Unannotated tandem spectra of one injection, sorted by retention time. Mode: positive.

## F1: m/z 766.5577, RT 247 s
large (above 10% of base peak):
187.2395,251.2130,283.2622,713.5960,715.7254,729.7151,730.7975,731.6618,732.5703,746.7838,747.6278,748.6669,749.6718,750.7653,763.7148,764.6552
small (below 10%):
201.1804,225.2151,227.2409,241.2318,255.2554,257.0742,265.2664,271.3304,281.2719,285.3369,323.3627,461.5079,531.4322,533.6885,543.5986,565.5337,581.6189,714.6314,716.7728,745.7206

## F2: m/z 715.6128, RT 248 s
large (above 10% of base peak):
173.2095,187.0999,213.2504,215.2508,225.2054,227.2292,253.2333,255.2720,265.2718,279.2428,295.1382,317.2745,319.2501,359.3171,429.2093,441.3521,455.4310,457.3758,509.4069,523.3233,529.5744,530.6059,537.5240,541.5794,551.5310,565.5612,577.4725,579.5438,591.4346,605.4440,619.5253,633.5302,659.6090,697.6568,698.6912,713.6609

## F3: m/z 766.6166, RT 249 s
large (above 10% of base peak):
251.1963,283.3311,713.6548,714.8857,715.6566,729.6241,730.7259,731.6047,732.6608,746.7403,747.6730,748.8541,749.6403,750.6453,763.7122,764.7359
small (below 10%):
187.2194,197.1377,201.1661,203.1791,215.2748,225.1402,229.2618,241.2319,257.2051,259.2269,265.1353,281.2471,299.1968,317.3362,321.3027,327.3775,533.5430,543.7023,649.4293,716.5269

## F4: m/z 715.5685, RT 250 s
large (above 10% of base peak):
187.1821,225.1906,227.1863,255.2312,265.1445,307.3445,317.2850,323.1987,359.3185,375.2751,387.3353,407.4325,441.3691,455.4332,497.6075,509.4581,511.5944,523.4284,529.5318,537.5222,541.5557,551.7019,563.5876,565.5434,577.6274,579.6288,591.5555,605.5779,619.7062,633.6055,646.7265,659.7046,696.2306,697.6275,698.6316,713.7098

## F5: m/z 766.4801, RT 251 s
large (above 10% of base peak):
187.1606,251.2310,257.3185,283.3223,533.6996,713.7531,715.7061,729.6708,730.6765,731.6035,732.6613,745.6274,746.6953,747.6544,748.6220,749.6848,750.6141,763.7456,764.6868
small (below 10%):
175.1656,189.2290,217.2672,225.1676,227.2758,241.1760,265.2862,269.3307,281.1713,299.3060,323.3857,487.5213,531.4904,543.6180,714.8107,716.6270,728.8520

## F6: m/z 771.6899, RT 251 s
large (above 10% of base peak):
471.5325,573.6993,687.6324,688.6364,716.6813,717.7117,734.5285,735.5930,736.6033,751.5181,752.6710,753.6506,754.7017,755.5549,768.8245,769.7463
small (below 10%):
189.0786,271.0591,406.4316,407.4145,415.3164,483.4403,491.3679,492.5014,493.5195,517.4969,547.5842,548.6982,549.6962,551.4696,557.6392,574.7021,601.5884,617.8047,619.4537,699.5725

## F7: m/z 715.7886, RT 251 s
large (above 10% of base peak):
187.1114,211.2304,225.1690,227.1861,255.1842,265.3127,267.3358,307.3085,317.2812,359.4344,441.3093,443.4550,455.4904,457.3468,469.5148,495.4604,497.5132,509.4638,523.5173,529.6046,537.4944,541.6573,542.6685,551.5467,565.5861,577.5389,579.4263,591.4633,592.5793,605.5425,619.5239,633.4094,659.6025,697.7504,698.6987,713.7061

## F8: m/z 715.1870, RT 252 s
large (above 10% of base peak):
187.1404,213.2001,225.1527,227.1129,255.2377,257.3058,271.2595,307.2532,317.2943,319.2588,339.3785,359.2027,401.2956,429.4206,435.4177,455.3906,497.5515,509.4965,523.3929,529.4785,541.5996,551.6862,565.4985,577.4517,578.5472,579.6536,591.5714,605.6123,619.6035,633.6194,659.7795,696.6577,697.5768,698.5214,712.6758,713.6465

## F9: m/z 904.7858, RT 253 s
large (above 10% of base peak):
231.2346,233.1573,289.1782,347.0009,349.1398,405.2115,886.9344,887.5399,888.5229,902.9185
small (below 10%):
291.2242,367.2938,368.3599,407.3311,463.1326,464.5220,465.3484,521.0671,523.4179,524.3832,581.2661,599.5048,884.9477,885.9142

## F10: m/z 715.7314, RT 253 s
large (above 10% of base peak):
187.1331,225.2572,227.1876,253.3024,265.2577,267.1502,317.2401,319.3643,339.3334,387.3416,407.4405,429.4685,441.4077,455.3529,469.4542,495.4644,509.3848,511.5016,523.5706,529.5933,541.5296,551.3847,565.4822,577.4634,579.4526,591.5502,605.5517,619.5148,633.5184,634.5726,646.5819,659.5929,696.7976,697.6743,698.6547,713.6948

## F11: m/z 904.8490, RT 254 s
large (above 10% of base peak):
231.0918,233.2264,288.9390,346.9757,405.0303,887.4624,888.5537,902.7066
small (below 10%):
232.1225,289.9982,291.2516,348.1334,349.3491,406.3729,407.2849,463.3185,465.2079,483.5406,523.3090,867.7580,885.0916,885.9915

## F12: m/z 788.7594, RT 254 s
large (above 10% of base peak):
173.2042,231.0569,233.1974,289.0480,347.2278,573.4844,574.5058,769.7637,770.8094,771.4936,772.4691,786.8170
small (below 10%):
175.2132,291.1878,349.2784,404.9880,406.4285,407.3938,463.2996,465.2484,521.0224,523.2046,575.6366,587.6251,589.6674,598.6955,671.6048,751.7420,768.8461

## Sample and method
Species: Halalkaliarchaeum desulfuricum
Acquired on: LTQ XL
Study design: Intact polar lipids of halo(alkali)philic archaea from hypersaline lakes were profiled, one run per strain. The design is a survey of lipid composition across species, with no experimental treatment.
This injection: material: archaeal biomass lipid extract; setting: hypersaline lake isolate
Dataset: Lipidome of archaea From Hypersaline Lakes2
Accession: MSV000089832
